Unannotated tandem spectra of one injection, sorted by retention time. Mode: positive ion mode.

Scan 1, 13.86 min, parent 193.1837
Large (>40%): 144.075 | Medium (10-40%): 149.082 / 134.081 / 157.098 / 74.079 / 175.108 / 131.072 / 175.089 / 88.058 / 150.086 / 145.078 | Small (<10%): 176.093 / 102.073 / 113.080 / 135.067 / 128.099 / 132.075 / 149.094

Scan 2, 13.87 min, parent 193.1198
Large (>40%): 144.075 / 134.081 / 157.098 / 193.119 / 175.108 / 149.082 / 74.079 | Medium (10-40%): 88.058 / 131.072 / 175.089 / 149.094 / 113.080 / 150.086 / 176.093 / 128.099 / 144.094 / 102.073 / 135.067

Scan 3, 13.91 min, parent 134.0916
Large (>40%): 87.054 | Medium (10-40%): 88.058 / 87.074 / 86.096 | Small (<10%): 88.038 / 87.082 / 134.091 / 105.065 / 81.070 / 89.042

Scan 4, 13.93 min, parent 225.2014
Large (>40%): 165.105 / 74.079 / 88.058 / 181.139 / 208.130 | Medium (10-40%): 135.067 / 121.087 / 120.103 / 164.121 / 164.113 / 84.081 / 117.104 / 118.088 / 180.102 / 120.111 / 91.049 / 104.071 / 61.059

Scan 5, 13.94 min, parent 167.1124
Large (>40%): 74.079 / 118.088 | Medium (10-40%): 120.030 / 139.098 / 120.092 / 167.111 / 121.076 / 144.032 / 149.071 / 107.085 / 61.002 / 122.071 / 149.096 / 121.101 / 150.055 / 90.000 / 109.065 / 103.077

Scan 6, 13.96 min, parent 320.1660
Large (>40%): 80.024 / 186.061 / 169.034 / 182.081 / 135.067 | Medium (10-40%): 88.058 / 138.040 / 154.086 / 78.028 / 243.081 / 122.026 / 151.024 / 152.093 / 284.145 / 186.069 | Small (<10%): 184.065 / 218.094 / 167.039

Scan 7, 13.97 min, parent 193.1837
Large (>40%): 134.081 / 149.093 / 157.098 / 175.108 / 74.079 / 88.058 | Medium (10-40%): 128.099 / 176.076 / 113.080 / 176.093 / 144.094 / 133.975 / 135.067 / 102.085 / 115.964 / 83.060 / 144.075 / 147.117

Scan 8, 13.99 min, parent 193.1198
Large (>40%): 134.081 / 149.093 / 193.119 / 157.098 / 175.108 / 74.079 | Medium (10-40%): 88.058 / 128.099 / 113.080 / 176.093 / 144.094 / 135.067 / 133.975 / 83.060 / 115.964 / 102.085 / 176.076 / 132.067

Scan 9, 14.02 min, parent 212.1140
Large (>40%): 145.078 / 132.075 / 154.086 | Medium (10-40%): 150.086 / 108.081 / 88.058 / 91.054 / 176.092 / 114.064 / 130.123 | Small (<10%): 126.091 / 101.061 / 135.067 / 194.117 / 103.077 / 78.046 / 194.103 / 148.070

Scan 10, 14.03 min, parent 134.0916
Large (>40%): 86.096 / 87.054 / 87.074 | Medium (10-40%): 88.058 / 134.091 / 87.082 / 81.070 | Small (<10%): 116.107 / 107.060 / 116.080 / 88.038 / 105.092 / 59.060 / 85.066 / 93.045 / 80.049 / 72.081 / 105.065

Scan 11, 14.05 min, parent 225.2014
Large (>40%): 165.105 / 84.081 / 120.103 / 74.079 | Medium (10-40%): 208.130 / 104.071 / 121.087 / 164.121 / 181.139 / 122.081 / 225.201 / 127.048 / 120.111 / 164.112 / 98.050 / 118.088 / 105.092 / 117.104

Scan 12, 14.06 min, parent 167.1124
Large (>40%): 139.098 / 167.111 / 149.071 / 122.071 / 150.055 / 107.086 / 144.032 / 119.090 / 121.101 / 149.082 / 149.096 | Medium (10-40%): 149.023 / 103.077 / 74.079 / 109.065 / 162.043 / 121.076 / 101.042

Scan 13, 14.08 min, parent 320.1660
Large (>40%): 80.024 / 169.034 / 186.061 / 88.058 | Medium (10-40%): 182.081 / 78.028 / 243.081 / 135.067 / 154.086 / 151.024 / 186.069 / 122.026 / 141.078 | Small (<10%): 74.079 / 184.065 / 115.088 / 167.039 / 138.040

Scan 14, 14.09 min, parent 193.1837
Large (>40%): 94.930 / 157.098 | Medium (10-40%): 175.108 / 134.081 / 128.099 / 149.093 / 88.058 / 113.080 | Small (<10%): 83.060 / 144.094 / 74.078 / 133.975 / 115.964 / 176.093 / 132.102 / 175.069 / 175.112 / 129.075

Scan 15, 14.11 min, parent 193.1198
Large (>40%): 94.930 | Medium (10-40%): 157.098 / 193.119 / 175.108 | Small (<10%): 134.081 / 144.094 / 149.093 / 128.099 / 113.080 / 88.058 / 83.060 / 74.079 / 102.073 / 144.075 / 133.975 / 115.964 / 175.069 / 165.113

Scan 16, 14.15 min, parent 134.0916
Large (>40%): 86.096 | Medium (10-40%): 87.054 / 134.091 / 87.082 / 88.058 / 81.070 / 87.074 | Small (<10%): 116.080 / 107.060 / 116.107 / 105.092 / 80.049 / 85.066 / 72.081 / 59.068 / 93.045

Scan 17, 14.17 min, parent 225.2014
Large (>40%): 225.201 / 89.070 | Medium (10-40%): 120.111 / 105.092 / 208.174 / 197.206 | Small (<10%): 137.138 / 84.081 / 76.094 / 207.190 / 180.179 / 164.157 / 75.054 / 127.039 / 74.079 / 165.105 / 85.076 / 100.112

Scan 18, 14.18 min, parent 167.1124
Large (>40%): 107.085 / 139.098 / 122.071 / 149.023 / 167.111 / 103.077 / 149.096 / 149.082 / 101.042 / 149.071 / 144.032 / 139.086 / 119.090 / 125.071 / 109.065 / 121.101 / 93.070 | Medium (10-40%): 88.058

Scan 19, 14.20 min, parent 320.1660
Large (>40%): 180.871 / 80.024 / 178.873 | Medium (10-40%): 169.034 / 186.061 / 179.877 / 182.081 / 181.875 / 78.028 / 135.067 / 154.086 / 141.078 / 88.058 | Small (<10%): 151.024 / 70.973 / 243.081 / 122.025 / 320.170

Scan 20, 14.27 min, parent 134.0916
Large (>40%): 86.096 / 134.091 / 87.082 | Medium (10-40%): 87.054 / 81.070 / 87.074 / 88.058 / 116.080 / 107.060 | Small (<10%): 105.092 / 116.107 / 85.066 / 88.066 / 59.068 / 72.081 / 80.049 / 93.045 / 59.060

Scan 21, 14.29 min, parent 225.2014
Large (>40%): 225.201 / 89.070 | Medium (10-40%): 120.111 / 208.174 / 105.092 / 197.206 / 137.138 | Small (<10%): 207.190 / 180.179 / 76.094 / 84.081 / 164.157 / 75.054 / 106.097

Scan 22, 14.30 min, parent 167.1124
Large (>40%): 107.086 / 149.082 / 139.098 / 121.101 / 103.077 / 149.023 / 101.042 / 149.071 / 149.096 / 122.071 | Medium (10-40%): 102.073 / 167.112 / 149.102 / 93.070 / 109.065 / 144.032 / 150.066 / 119.072

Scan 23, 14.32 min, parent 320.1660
Large (>40%): 180.871 / 178.873 | Medium (10-40%): 179.877 / 80.024 / 186.061 / 169.034 / 182.081 / 141.078 / 181.875 | Small (<10%): 78.028 / 154.086 / 70.973 / 182.870 / 218.140 / 135.066 / 176.875 / 88.058 / 177.879

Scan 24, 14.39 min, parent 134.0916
Large (>40%): 86.096 | Medium (10-40%): 134.091 / 87.082 / 87.054 / 88.058 / 81.070 / 87.074 / 116.080 | Small (<10%): 107.060 / 116.107 / 105.092 / 85.066 / 72.081 / 88.066 / 80.049 / 59.068 / 93.045

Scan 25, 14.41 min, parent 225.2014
Large (>40%): 225.201 / 89.070 | Medium (10-40%): 120.111 / 208.174 / 105.092 / 197.206 | Small (<10%): 137.138 / 207.190 / 180.179 / 87.091 / 76.094 / 133.116 / 88.094 / 75.054 / 151.126 / 164.157 / 84.081 / 134.100

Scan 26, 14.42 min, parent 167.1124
Large (>40%): 149.082 / 139.098 / 107.085 / 149.071 / 167.111 / 101.042 / 122.071 / 121.101 / 103.077 / 149.096 / 144.032 / 150.055 / 149.023 / 81.045 / 121.076 / 109.065 | Medium (10-40%): 119.090 / 93.070

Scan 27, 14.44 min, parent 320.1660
Large (>40%): 80.024 / 182.081 / 186.061 / 169.034 / 154.086 / 212.852 | Medium (10-40%): 135.067 / 240.874 / 78.028 / 88.058 / 141.078 / 180.871 / 178.873 / 243.081 / 70.973 / 122.026 / 151.024 / 74.078

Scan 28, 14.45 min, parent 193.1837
Large (>40%): 102.073 | Medium (10-40%): 92.117 / 134.119 / 74.079 / 148.135 / 94.930 / 157.098 / 75.091 / 149.138 / 104.089 / 193.184 / 89.098 | Small (<10%): 175.108 / 134.081 / 103.086 / 83.060 / 133.975 / 128.100

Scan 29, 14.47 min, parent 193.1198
Large (>40%): 102.073 | Medium (10-40%): 134.119 / 92.117 / 148.135 / 74.079 / 94.930 / 157.098 / 75.091 / 89.098 | Small (<10%): 175.108 / 149.138 / 193.119 / 104.089 / 134.081 / 128.100 / 113.080 / 133.975 / 120.112

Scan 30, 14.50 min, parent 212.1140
Large (>40%): 148.126 / 89.097 | Medium (10-40%): 145.078 / 154.086 / 132.075 / 136.106 / 91.054 / 130.123 / 108.081 | Small (<10%): 194.117 / 150.086 / 135.122 / 153.133 / 88.058 / 126.091 / 153.138 / 113.060 / 194.154

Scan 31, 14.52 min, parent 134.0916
Large (>40%): 86.096 | Medium (10-40%): 134.091 / 87.054 / 87.082 / 87.074 / 88.058 / 81.070 / 116.080 | Small (<10%): 107.060 / 116.107 / 105.092 / 72.081 / 85.066 / 93.045 / 88.066 / 80.049 / 59.068 / 106.065

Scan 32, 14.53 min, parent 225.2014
Large (>40%): 225.201 / 89.070 | Medium (10-40%): 120.111 / 105.092 / 208.174 / 197.206 / 137.138 / 84.081 | Small (<10%): 207.190 / 165.105 / 104.071 / 76.094 / 74.079 / 164.157 / 180.179 / 75.054 / 138.066 / 85.076

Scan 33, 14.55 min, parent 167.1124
Large (>40%): 139.098 / 107.085 / 149.071 / 167.111 / 122.071 / 149.082 / 150.055 / 149.096 / 121.101 / 144.032 | Medium (10-40%): 101.042 / 149.023 / 81.045 / 109.065 / 121.076 / 103.077 / 125.071 / 124.087

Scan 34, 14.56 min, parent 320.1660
Large (>40%): 80.024 / 182.081 / 169.034 / 154.086 / 186.061 | Medium (10-40%): 88.058 / 141.078 / 78.028 / 122.026 / 151.024 / 135.067 | Small (<10%): 126.091 / 109.065 / 243.081 / 302.175 / 70.974 / 272.285 / 320.169

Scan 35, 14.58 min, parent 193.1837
Large (>40%): 102.073 | Medium (10-40%): 134.119 / 92.117 / 74.079 / 148.135 / 134.081 / 157.098 / 175.108 / 75.091 / 149.138 / 89.097 | Small (<10%): 193.184 / 104.089 / 128.099 / 133.975 / 115.964 / 113.080 / 72.081

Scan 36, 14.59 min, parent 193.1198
Large (>40%): 102.073 | Medium (10-40%): 134.119 / 92.117 / 74.079 / 148.135 / 134.081 / 193.119 / 157.098 / 175.108 / 89.097 / 149.138 | Small (<10%): 75.091 / 104.089 / 133.975 / 83.060 / 115.964 / 128.099 / 113.080

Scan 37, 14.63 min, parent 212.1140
Large (>40%): 89.097 | Medium (10-40%): 135.122 / 195.134 / 136.106 | Small (<10%): 148.126 / 153.133 / 154.086 / 106.124 / 145.078 / 194.150 / 108.081

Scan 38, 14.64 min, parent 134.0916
Large (>40%): 86.096 | Medium (10-40%): 87.054 / 134.091 / 87.082 / 88.058 / 87.074 / 81.070 / 116.080 | Small (<10%): 116.107 / 107.060 / 105.092 / 80.049 / 72.081 / 85.066 / 88.066 / 79.054 / 59.068 / 93.045

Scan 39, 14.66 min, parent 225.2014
Large (>40%): 225.201 / 120.111 / 89.070 / 84.081 | Medium (10-40%): 105.092 / 104.071 / 208.174 / 165.105 / 197.206 / 122.081 / 74.079 / 137.138 / 76.094 / 89.097 / 100.112 | Small (<10%): 86.060 / 180.102 / 95.085

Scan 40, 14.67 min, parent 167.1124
Large (>40%): 107.085 / 149.071 / 139.098 / 122.071 / 149.082 / 167.111 / 149.096 / 121.101 / 150.055 / 109.065 / 149.023 / 144.032 / 101.042 | Medium (10-40%): 103.077 / 121.076 / 81.045 / 125.071 / 124.087

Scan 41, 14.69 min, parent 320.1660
Large (>40%): 182.081 / 80.024 / 169.034 / 186.061 / 154.086 | Medium (10-40%): 88.058 / 78.028 / 122.026 / 135.067 / 243.081 / 70.973 | Small (<10%): 141.078 / 74.079 / 109.065 / 160.901 / 96.995 / 184.065 / 183.084

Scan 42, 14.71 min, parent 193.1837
Large (>40%): 102.073 / 134.119 | Medium (10-40%): 134.081 / 92.117 / 157.098 / 74.079 / 175.108 / 148.135 / 133.975 / 75.091 / 115.964 / 89.098 / 104.089 / 83.060 | Small (<10%): 72.081 / 149.138 / 113.080 / 144.094

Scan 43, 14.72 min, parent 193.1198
Large (>40%): 102.073 / 134.119 / 92.117 / 134.081 | Medium (10-40%): 193.119 / 157.098 / 74.079 / 175.108 / 148.135 / 133.975 / 83.060 / 89.097 / 115.964 / 149.138 / 88.076 / 75.091 / 128.099 / 193.122

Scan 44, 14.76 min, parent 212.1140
Large (>40%): 89.097 / 135.122 / 136.106 | Medium (10-40%): 153.133 / 195.134 / 148.126 | Small (<10%): 194.150 / 106.124 / 177.124

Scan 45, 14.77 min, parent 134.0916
Large (>40%): 86.096 | Medium (10-40%): 87.054 / 134.091 / 87.082 / 81.070 / 88.058 / 116.080 / 87.074 / 116.107 | Small (<10%): 107.060 / 105.092 / 85.066 / 80.049 / 72.081 / 106.065 / 93.045 / 59.068

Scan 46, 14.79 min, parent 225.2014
Large (>40%): 225.201 / 84.081 / 120.111 / 104.071 / 89.070 / 122.081 | Medium (10-40%): 74.079 / 144.927 / 105.092 / 165.105 / 208.174 / 138.066 / 86.060 / 100.112 / 207.133 / 208.129 / 197.206 / 180.102

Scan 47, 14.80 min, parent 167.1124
Large (>40%): 107.085 / 139.098 / 149.071 / 167.111 / 122.071 / 149.023 / 121.101 / 149.082 / 149.096 / 109.065 / 81.045 / 144.032 / 103.077 / 101.042 | Medium (10-40%): 125.071 / 150.055 / 121.076 / 125.096

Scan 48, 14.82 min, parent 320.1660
Large (>40%): 182.081 / 80.024 / 154.086 / 169.034 / 186.061 / 88.058 / 128.953 | Medium (10-40%): 141.078 / 78.028 / 243.081 / 135.067 / 70.974 / 302.212 / 184.065 | Small (<10%): 110.071 / 88.076 / 233.047 / 151.024

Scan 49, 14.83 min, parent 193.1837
Large (>40%): 102.073 / 134.081 / 134.119 / 157.098 | Medium (10-40%): 175.108 / 92.117 / 74.079 / 148.135 / 133.975 / 115.964 / 83.060 / 89.098 / 72.081 / 113.080 / 88.076 / 128.100 / 168.008 / 165.113

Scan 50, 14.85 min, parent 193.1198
Large (>40%): 102.073 / 134.081 / 193.119 / 134.119 | Medium (10-40%): 157.098 / 175.108 / 92.117 / 74.079 / 115.964 / 133.975 / 148.135 / 83.060 / 128.099 / 88.076 / 75.091 / 89.097 / 113.080 / 72.081

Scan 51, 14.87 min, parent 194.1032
Large (>40%): 135.044 | Medium (10-40%): 58.065 / 135.122 / 176.107 | Small (<10%): 145.078 / 166.086 / 176.070 / 148.097 / 149.060 / 148.112 / 102.055 / 132.075 / 89.097 / 118.032 / 150.086 / 176.092 / 95.060 / 148.076

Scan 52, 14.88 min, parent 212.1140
Large (>40%): 89.098 / 135.122 / 136.106 | Medium (10-40%): 153.133 / 148.126 / 195.134 / 194.150 | Small (<10%): 106.124 / 177.124 / 154.086 / 146.110 / 145.078

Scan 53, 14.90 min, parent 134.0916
Large (>40%): 86.096 | Medium (10-40%): 87.082 / 134.091 / 87.054 / 81.070 / 88.058 / 87.074 / 107.060 | Small (<10%): 116.080 / 116.107 / 105.092 / 72.081 / 85.066 / 80.049 / 106.065 / 93.045 / 71.055

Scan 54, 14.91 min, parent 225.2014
Large (>40%): 104.071 / 225.201 / 84.081 / 144.927 / 89.070 / 122.081 / 120.112 | Medium (10-40%): 165.105 / 180.102 / 86.060 / 181.183 / 184.889 / 208.174 / 100.112 / 138.066 / 105.092 / 74.078 / 164.157

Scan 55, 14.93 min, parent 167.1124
Large (>40%): 107.086 / 139.098 / 122.071 / 121.101 / 149.071 / 167.111 / 149.096 / 109.065 / 150.055 / 144.032 / 149.082 / 149.023 | Medium (10-40%): 101.042 / 81.045 / 93.070 / 121.076 / 125.071 / 121.016

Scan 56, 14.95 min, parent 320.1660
Large (>40%): 182.081 / 128.954 / 80.024 / 154.086 / 186.061 / 169.034 | Medium (10-40%): 88.058 / 135.067 / 141.079 / 78.028 / 234.918 | Small (<10%): 243.081 / 70.973 / 96.995 / 302.211 / 74.078 / 252.928 / 109.065

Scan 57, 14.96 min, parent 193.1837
Large (>40%): 134.081 / 102.073 / 157.098 / 175.108 / 134.119 | Medium (10-40%): 115.964 / 72.081 / 74.079 / 133.975 / 92.117 / 88.076 / 168.008 / 83.060 / 113.080 / 128.099 / 148.135 / 115.054 / 175.112

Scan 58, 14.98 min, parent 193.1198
Large (>40%): 102.073 / 134.081 / 193.119 / 157.098 / 175.108 | Medium (10-40%): 133.975 / 134.119 / 115.964 / 193.122 / 83.060 / 72.081 / 92.117 / 74.079 / 168.008 / 128.099 / 148.135 / 113.080 / 135.080

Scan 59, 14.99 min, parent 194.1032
Large (>40%): 135.044 | Medium (10-40%): 58.065 / 176.107 | Small (<10%): 145.078 / 149.060 / 166.086 / 135.122 / 176.070 / 102.055 / 148.097 / 148.112 / 118.032 / 132.075 / 150.086 / 90.055 / 176.092

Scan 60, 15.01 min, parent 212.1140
Large (>40%): 89.097 / 135.122 / 136.106 | Medium (10-40%): 153.133 / 148.126 / 195.134 / 154.086 | Small (<10%): 194.150 / 106.124 / 108.081 / 91.054 / 177.124 / 194.118 / 145.078 / 130.123 / 132.075 / 126.091 / 150.086

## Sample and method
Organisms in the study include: Mus musculus, Saccharomyces cerevisiae
Acquired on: Q Exactive Plus
Preparation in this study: Q Exactive Plus LC-MS, positive mode full-scan MS1.
Method: positive mode
Title: Raw data files for NetID manuscript
